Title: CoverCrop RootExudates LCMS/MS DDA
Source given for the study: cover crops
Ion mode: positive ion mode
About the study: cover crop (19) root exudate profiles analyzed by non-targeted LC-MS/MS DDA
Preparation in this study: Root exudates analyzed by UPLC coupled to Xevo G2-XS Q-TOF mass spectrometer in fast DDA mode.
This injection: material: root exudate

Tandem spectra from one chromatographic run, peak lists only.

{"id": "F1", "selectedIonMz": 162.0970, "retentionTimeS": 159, "moz": [80.050, 89.044, 116.048, 117.059, 120.081, 121.084, 121.090, 121.096, 131.072, 132.085, 144.050, 146.097, 147.098, 147.105], "i": [73, 81, 126, 91, 82, 87, 177, 62, 89, 117, 186, 1000, 109, 138]}

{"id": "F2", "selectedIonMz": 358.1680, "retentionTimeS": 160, "moz": [70.066, 72.085, 86.098, 100.114, 116.074, 129.105, 130.061, 133.061, 136.082, 148.062, 155.080, 184.084, 245.113, 246.118], "i": [358, 35, 178, 47, 35, 122, 43, 48, 42, 54, 38, 84, 1000, 71]}

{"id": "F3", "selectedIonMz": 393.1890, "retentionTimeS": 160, "moz": [84.084, 120.079, 120.088, 130.058, 158.090, 164.108, 175.119, 176.084, 212.134, 230.141, 263.187, 306.095, 309.183, 339.211], "i": [94, 139, 110, 119, 153, 202, 106, 123, 107, 328, 171, 89, 1000, 96]}

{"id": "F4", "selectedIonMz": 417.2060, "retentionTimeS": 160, "moz": [111.043, 111.050, 116.016, 144.016, 146.052, 162.021, 175.119, 179.050, 201.124, 211.107, 229.118, 245.227, 255.170, 255.190], "i": [158, 268, 154, 175, 182, 183, 163, 282, 972, 355, 313, 190, 1000, 188]}

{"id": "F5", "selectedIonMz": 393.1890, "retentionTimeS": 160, "moz": [120.079, 129.075, 158.095, 164.108, 192.070, 230.077, 230.141, 259.080, 263.173, 309.182, 310.179, 310.192, 339.188, 393.183], "i": [192, 168, 222, 129, 189, 116, 542, 165, 205, 1000, 131, 226, 266, 195]}

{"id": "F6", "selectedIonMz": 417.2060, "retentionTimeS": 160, "moz": [86.099, 111.047, 143.118, 155.092, 162.026, 175.122, 189.126, 201.128, 229.117, 237.165, 255.172, 255.180, 256.178, 417.203], "i": [207, 188, 147, 167, 162, 149, 223, 326, 107, 163, 1000, 338, 162, 188]}

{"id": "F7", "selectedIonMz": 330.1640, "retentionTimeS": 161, "moz": [70.062, 70.068, 86.098, 110.059, 116.070, 116.076, 129.105, 142.121, 152.107, 169.076, 175.118, 187.145, 199.113, 217.119], "i": [244, 103, 429, 62, 219, 235, 61, 156, 66, 66, 70, 73, 88, 1000]}

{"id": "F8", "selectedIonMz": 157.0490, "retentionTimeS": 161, "moz": [56.050, 59.996, 77.040, 79.056, 81.073, 98.097, 98.106, 99.100, 101.040, 103.054, 104.060, 116.047, 130.063, 143.072], "i": [71, 285, 170, 591, 938, 1000, 222, 195, 113, 111, 68, 141, 127, 111]}

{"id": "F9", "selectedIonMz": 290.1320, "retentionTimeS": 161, "moz": [96.044, 111.043, 111.051, 128.070, 132.104, 132.113, 137.104, 143.117, 157.070, 172.063, 183.100, 212.097, 254.142, 272.149], "i": [216, 453, 167, 426, 323, 135, 164, 282, 156, 1000, 123, 143, 458, 751]}

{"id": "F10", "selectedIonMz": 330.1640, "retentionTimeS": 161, "moz": [70.065, 70.072, 86.096, 86.100, 86.105, 114.109, 116.068, 116.074, 142.129, 152.117, 183.147, 217.120, 227.087, 245.106], "i": [908, 118, 122, 318, 83, 83, 214, 222, 86, 83, 86, 1000, 86, 81]}

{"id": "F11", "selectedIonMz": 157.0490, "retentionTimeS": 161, "moz": [70.068, 79.051, 79.057, 81.070, 82.075, 89.043, 98.089, 98.096, 99.098, 106.073, 115.054, 116.059, 129.055, 130.068], "i": [196, 323, 153, 1000, 100, 140, 175, 812, 100, 103, 177, 112, 144, 105]}

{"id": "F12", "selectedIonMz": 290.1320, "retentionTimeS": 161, "moz": [86.101, 96.045, 96.051, 111.047, 111.056, 126.055, 128.070, 172.061, 174.053, 191.083, 245.177, 254.138, 272.152, 273.152], "i": [256, 403, 131, 929, 155, 186, 678, 1000, 169, 265, 119, 176, 592, 160]}

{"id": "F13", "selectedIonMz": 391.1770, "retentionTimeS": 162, "moz": [116.072, 128.068, 128.076, 164.107, 188.096, 194.084, 194.117, 196.134, 212.127, 230.140, 242.104, 307.170, 308.169, 355.188], "i": [208, 206, 167, 168, 103, 92, 148, 102, 190, 979, 89, 1000, 89, 334]}

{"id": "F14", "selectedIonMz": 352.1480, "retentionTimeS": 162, "moz": [72.080, 72.084, 72.089, 108.044, 108.053, 120.082, 121.092, 136.079, 143.118, 165.053, 166.084, 173.077, 182.085, 271.174], "i": [77, 70, 76, 1000, 138, 518, 72, 344, 382, 123, 83, 74, 135, 95]}

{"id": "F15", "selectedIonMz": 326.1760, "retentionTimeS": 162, "moz": [70.065, 71.068, 86.099, 112.113, 116.071, 122.067, 123.072, 183.152, 213.124, 214.123, 217.073, 221.180, 234.980, 237.075], "i": [534, 75, 258, 63, 439, 60, 69, 114, 1000, 109, 65, 98, 61, 85]}

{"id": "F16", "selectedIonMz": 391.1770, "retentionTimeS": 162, "moz": [116.080, 128.072, 142.090, 164.110, 184.101, 194.082, 194.118, 212.129, 230.138, 248.159, 307.165, 308.171, 355.179, 355.191], "i": [90, 337, 114, 207, 80, 93, 96, 144, 993, 79, 1000, 78, 101, 335]}

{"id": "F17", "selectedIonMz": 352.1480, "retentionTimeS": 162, "moz": [72.080, 108.046, 120.080, 124.047, 131.053, 136.078, 136.088, 143.116, 143.123, 146.060, 146.070, 173.082, 187.038, 244.135], "i": [146, 854, 1000, 178, 122, 410, 119, 180, 208, 262, 178, 172, 192, 121]}

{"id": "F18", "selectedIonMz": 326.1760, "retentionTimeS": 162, "moz": [70.065, 70.071, 98.063, 116.069, 116.076, 146.065, 168.121, 180.105, 183.153, 213.124, 214.124, 221.145, 264.183, 308.132], "i": [529, 82, 146, 306, 224, 90, 112, 92, 211, 1000, 96, 108, 97, 126]}

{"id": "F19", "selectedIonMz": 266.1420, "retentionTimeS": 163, "moz": [108.081, 120.081, 121.087, 134.098, 135.105, 148.112, 149.119, 150.127, 162.099, 184.078, 192.138, 207.070, 222.150, 223.155], "i": [139, 178, 286, 567, 85, 190, 678, 119, 85, 126, 197, 94, 1000, 141]}

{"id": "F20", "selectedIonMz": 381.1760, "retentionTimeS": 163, "moz": [120.081, 131.131, 145.028, 145.037, 149.026, 166.088, 171.080, 177.056, 188.084, 189.089, 207.062, 207.071, 219.065, 251.094], "i": [245, 110, 175, 187, 124, 140, 129, 1000, 158, 495, 157, 138, 364, 992]}

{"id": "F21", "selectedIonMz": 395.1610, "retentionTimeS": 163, "moz": [100.113, 136.076, 146.073, 166.088, 175.038, 219.068, 251.116, 265.069, 265.080, 266.078, 306.170, 335.158, 336.153, 378.169], "i": [276, 194, 87, 95, 91, 1000, 124, 577, 175, 79, 92, 84, 125, 81]}

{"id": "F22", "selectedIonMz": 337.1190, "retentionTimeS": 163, "moz": [70.066, 100.114, 112.087, 133.054, 145.051, 148.041, 161.047, 163.039, 164.042, 176.072, 200.073, 218.084, 246.076, 288.095], "i": [45, 31, 27, 66, 28, 27, 119, 1000, 61, 174, 67, 30, 29, 27]}

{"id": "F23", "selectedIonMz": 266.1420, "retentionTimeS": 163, "moz": [94.075, 108.083, 121.088, 121.095, 134.097, 148.112, 149.115, 149.122, 150.120, 163.043, 184.071, 222.149, 223.152, 224.135], "i": [45, 70, 235, 137, 356, 99, 139, 363, 52, 47, 43, 1000, 69, 60]}

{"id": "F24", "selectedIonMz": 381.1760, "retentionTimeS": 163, "moz": [120.079, 120.085, 126.055, 166.087, 175.047, 175.125, 177.055, 178.060, 188.091, 189.093, 207.066, 219.065, 251.088, 251.098], "i": [349, 108, 251, 184, 101, 233, 1000, 134, 106, 409, 360, 365, 273, 403]}

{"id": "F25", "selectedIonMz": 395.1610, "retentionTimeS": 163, "moz": [100.115, 114.107, 130.087, 144.080, 175.041, 177.057, 201.058, 219.067, 233.046, 265.069, 266.075, 306.170, 307.184, 336.151], "i": [266, 147, 226, 141, 276, 131, 135, 704, 123, 1000, 178, 319, 200, 126]}

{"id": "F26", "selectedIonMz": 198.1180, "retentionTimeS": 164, "moz": [58.062, 81.071, 92.053, 100.076, 121.102, 122.097, 123.081, 130.076, 140.044, 141.067, 141.095, 169.080, 180.137, 181.119], "i": [64, 60, 60, 477, 67, 906, 1000, 78, 77, 83, 76, 90, 126, 71]}

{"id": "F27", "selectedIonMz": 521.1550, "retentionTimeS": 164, "moz": [106.063, 134.060, 146.058, 146.065, 152.069, 170.083, 172.036, 172.046, 305.092, 485.163, 503.162, 503.181, 503.241, 503.256], "i": [124, 182, 231, 86, 406, 1000, 202, 183, 137, 164, 167, 212, 224, 247]}

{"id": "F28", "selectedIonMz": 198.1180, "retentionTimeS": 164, "moz": [100.073, 122.097, 123.080, 124.096, 124.111, 130.066, 136.077, 140.108, 154.062, 154.075, 158.060, 166.088, 180.140, 181.072], "i": [161, 1000, 874, 99, 66, 104, 70, 87, 63, 111, 71, 61, 100, 79]}

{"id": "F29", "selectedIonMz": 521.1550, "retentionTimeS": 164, "moz": [152.071, 170.083, 172.035, 173.147, 217.096, 258.149, 270.122, 281.103, 331.195, 360.211, 476.202, 503.174, 503.248, 504.173], "i": [830, 1000, 223, 194, 373, 215, 224, 524, 212, 198, 312, 341, 552, 334]}

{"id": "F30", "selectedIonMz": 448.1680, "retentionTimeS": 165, "moz": [259.119, 260.120, 260.132, 277.131, 284.115, 285.116, 287.060, 301.135, 301.149, 302.142, 319.152, 406.172, 407.179, 431.165], "i": [1000, 62, 35, 24, 453, 54, 22, 80, 72, 25, 26, 230, 54, 21]}

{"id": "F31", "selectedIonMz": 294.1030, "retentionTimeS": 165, "moz": [84.046, 87.032, 91.053, 91.062, 119.047, 119.054, 120.080, 130.064, 130.074, 132.081, 136.076, 144.079, 162.098, 248.133], "i": [95, 116, 208, 139, 129, 84, 958, 158, 142, 385, 1000, 130, 135, 123]}

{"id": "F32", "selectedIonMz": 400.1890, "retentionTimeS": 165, "moz": [70.064, 86.103, 116.068, 127.036, 130.051, 143.118, 171.076, 195.073, 195.084, 196.063, 196.075, 212.106, 213.087, 230.116], "i": [131, 93, 131, 116, 119, 1000, 176, 193, 88, 469, 96, 99, 296, 95]}

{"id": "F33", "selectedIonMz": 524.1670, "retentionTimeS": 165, "moz": [217.094, 272.091, 314.100, 318.119, 336.114, 336.129, 370.131, 372.142, 398.121, 416.129, 416.147, 417.147, 417.165, 478.178], "i": [264, 341, 449, 448, 576, 579, 303, 455, 265, 1000, 362, 238, 337, 323]}

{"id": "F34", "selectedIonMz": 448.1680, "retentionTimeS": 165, "moz": [259.118, 260.119, 260.131, 284.114, 285.111, 287.057, 301.143, 319.148, 406.172, 407.169, 431.162, 431.177], "i": [1000, 55, 54, 547, 28, 24, 201, 30, 323, 38, 21, 22]}

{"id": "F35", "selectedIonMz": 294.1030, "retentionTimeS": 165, "moz": [87.031, 87.038, 91.055, 103.058, 105.068, 119.050, 120.081, 130.071, 132.083, 136.077, 144.082, 190.086, 248.124, 248.137], "i": [105, 106, 219, 216, 95, 157, 756, 171, 373, 1000, 124, 66, 145, 235]}

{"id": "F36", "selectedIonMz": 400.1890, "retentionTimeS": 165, "moz": [86.096, 116.069, 130.054, 143.116, 143.123, 144.087, 171.074, 173.097, 195.076, 196.055, 196.064, 209.107, 213.087, 256.213], "i": [206, 332, 227, 1000, 498, 188, 395, 204, 257, 246, 300, 204, 428, 186]}

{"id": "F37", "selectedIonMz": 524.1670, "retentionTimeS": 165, "moz": [114.056, 144.081, 217.098, 266.082, 314.096, 318.116, 336.122, 370.127, 372.136, 378.189, 416.129, 417.159, 464.161, 478.173], "i": [184, 389, 190, 227, 250, 218, 863, 299, 176, 199, 1000, 200, 308, 170]}

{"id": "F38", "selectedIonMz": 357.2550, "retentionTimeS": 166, "moz": [100.109, 100.115, 114.092, 127.087, 178.124, 196.136, 209.159, 209.171, 213.197, 227.171, 227.183, 322.253, 339.276, 340.257], "i": [141, 382, 1000, 87, 86, 169, 147, 161, 260, 91, 130, 157, 103, 115]}

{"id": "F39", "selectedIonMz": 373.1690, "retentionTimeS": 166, "moz": [84.083, 86.095, 86.103, 108.049, 108.081, 190.118, 190.129, 212.134, 228.081, 230.132, 230.146, 307.170, 337.183, 355.190], "i": [424, 663, 168, 269, 1000, 320, 284, 195, 196, 231, 349, 220, 315, 350]}

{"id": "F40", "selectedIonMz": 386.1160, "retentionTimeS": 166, "moz": [91.054, 97.028, 104.107, 116.034, 125.002, 127.039, 134.044, 145.049, 156.080, 162.094, 175.121, 184.074, 217.119, 229.101], "i": [345, 129, 641, 241, 116, 163, 237, 262, 448, 92, 145, 1000, 115, 189]}

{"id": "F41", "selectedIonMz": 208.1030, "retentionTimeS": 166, "moz": [84.963, 95.061, 105.035, 108.045, 108.053, 121.073, 121.090, 127.054, 132.091, 162.126, 178.084, 192.104, 193.107, 193.117], "i": [902, 213, 1000, 627, 258, 282, 307, 208, 205, 432, 320, 982, 785, 446]}

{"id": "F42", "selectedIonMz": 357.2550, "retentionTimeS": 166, "moz": [86.097, 100.113, 114.092, 122.057, 122.066, 196.138, 209.163, 209.176, 213.198, 224.131, 225.074, 227.171, 322.247, 340.266], "i": [129, 605, 1000, 117, 118, 166, 415, 154, 453, 126, 164, 161, 240, 132]}

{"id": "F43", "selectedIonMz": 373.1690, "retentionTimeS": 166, "moz": [86.098, 108.044, 108.051, 108.083, 116.076, 142.126, 187.071, 190.120, 190.133, 228.096, 230.143, 307.163, 319.162, 337.180], "i": [309, 200, 121, 1000, 155, 198, 129, 184, 230, 126, 471, 168, 152, 260]}

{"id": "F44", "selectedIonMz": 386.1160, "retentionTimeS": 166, "moz": [70.066, 86.096, 91.053, 97.029, 104.109, 116.035, 127.042, 134.047, 156.080, 156.092, 184.077, 229.097, 229.108, 254.091], "i": [239, 292, 723, 332, 766, 433, 243, 501, 949, 236, 1000, 569, 247, 257]}

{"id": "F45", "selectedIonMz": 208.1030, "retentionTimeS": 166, "moz": [84.962, 95.062, 105.035, 108.046, 108.086, 121.088, 127.053, 149.124, 162.130, 165.086, 178.086, 192.100, 193.105, 193.120], "i": [383, 138, 517, 399, 148, 199, 287, 197, 1000, 159, 305, 151, 471, 233]}

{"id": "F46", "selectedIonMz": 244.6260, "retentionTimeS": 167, "moz": [84.081, 84.090, 86.091, 86.103, 110.064, 110.077, 129.069, 129.103, 130.102, 139.087, 141.026, 184.111, 209.099, 224.082], "i": [1000, 176, 65, 48, 51, 71, 47, 415, 66, 78, 47, 62, 91, 60]}

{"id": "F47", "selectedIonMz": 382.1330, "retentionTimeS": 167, "moz": [70.062, 120.076, 120.085, 126.054, 136.080, 144.067, 154.048, 166.087, 171.075, 188.080, 188.089, 189.091, 190.092, 252.094], "i": [152, 199, 312, 854, 172, 333, 318, 301, 235, 237, 146, 1000, 248, 230]}

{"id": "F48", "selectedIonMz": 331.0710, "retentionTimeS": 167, "moz": [69.067, 72.083, 84.082, 86.092, 86.097, 86.104, 130.089, 152.078, 167.070, 168.119, 186.139, 199.184, 268.193, 314.183], "i": [215, 165, 412, 324, 953, 333, 346, 308, 159, 232, 205, 221, 1000, 159]}

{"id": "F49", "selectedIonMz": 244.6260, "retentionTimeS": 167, "moz": [84.082, 85.086, 86.097, 91.055, 104.108, 111.092, 128.056, 129.104, 130.108, 139.084, 142.040, 146.063, 164.119, 209.091], "i": [1000, 63, 334, 119, 68, 177, 67, 704, 79, 62, 76, 59, 72, 90]}

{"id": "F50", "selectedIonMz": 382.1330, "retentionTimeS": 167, "moz": [70.067, 110.073, 120.083, 144.063, 154.047, 166.090, 171.079, 172.061, 172.069, 178.059, 181.046, 188.090, 189.091, 251.103], "i": [108, 107, 200, 99, 148, 122, 145, 103, 116, 112, 108, 188, 1000, 95]}

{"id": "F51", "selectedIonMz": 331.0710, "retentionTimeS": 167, "moz": [86.098, 116.073, 152.073, 152.082, 167.079, 187.149, 199.178, 201.117, 214.138, 216.157, 245.103, 257.104, 268.192, 287.099], "i": [1000, 225, 280, 256, 178, 169, 259, 196, 160, 154, 187, 271, 467, 184]}

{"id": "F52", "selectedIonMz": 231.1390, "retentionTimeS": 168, "moz": [55.055, 72.081, 73.082, 86.098, 87.052, 115.055, 117.054, 120.045, 130.066, 132.102, 145.088, 158.065, 170.045, 176.075], "i": [102, 1000, 51, 119, 54, 32, 30, 38, 43, 44, 40, 30, 31, 53]}

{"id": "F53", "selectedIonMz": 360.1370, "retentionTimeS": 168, "moz": [95.062, 137.067, 187.087, 200.134, 203.082, 204.084, 215.083, 220.128, 221.109, 229.099, 255.114, 300.125, 300.137, 301.120], "i": [97, 62, 62, 81, 1000, 108, 125, 68, 61, 77, 551, 81, 361, 519]}

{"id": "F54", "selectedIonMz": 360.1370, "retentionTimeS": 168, "moz": [128.073, 200.132, 203.081, 203.092, 204.089, 220.123, 229.098, 255.111, 256.123, 297.135, 300.137, 301.119, 301.134, 302.121], "i": [102, 161, 1000, 277, 130, 167, 84, 666, 59, 61, 443, 467, 146, 67]}

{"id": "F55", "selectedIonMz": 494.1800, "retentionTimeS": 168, "moz": [144.081, 145.086, 217.098, 218.098, 260.103], "i": [1000, 77, 723, 51, 120]}

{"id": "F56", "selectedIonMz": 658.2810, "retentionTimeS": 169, "moz": [496.244, 497.248], "i": [1000, 202]}

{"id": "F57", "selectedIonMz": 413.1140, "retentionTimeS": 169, "moz": [120.065, 136.062, 137.064, 162.040, 163.048, 281.099, 282.101], "i": [77, 1000, 37, 756, 35, 238, 27]}

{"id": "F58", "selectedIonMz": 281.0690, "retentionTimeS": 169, "moz": [96.081, 119.035, 136.061, 137.058, 137.068, 147.093, 153.105, 162.043, 163.039, 163.048, 172.034, 172.043, 208.138, 211.149], "i": [31, 113, 1000, 57, 52, 30, 35, 559, 23, 43, 35, 76, 33, 31]}

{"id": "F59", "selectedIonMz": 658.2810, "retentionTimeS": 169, "moz": [496.245, 497.248], "i": [1000, 185]}

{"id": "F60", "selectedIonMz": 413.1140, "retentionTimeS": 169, "moz": [120.066, 136.062, 137.068, 162.041, 163.043, 281.101, 282.105], "i": [80, 1000, 34, 785, 21, 224, 20]}
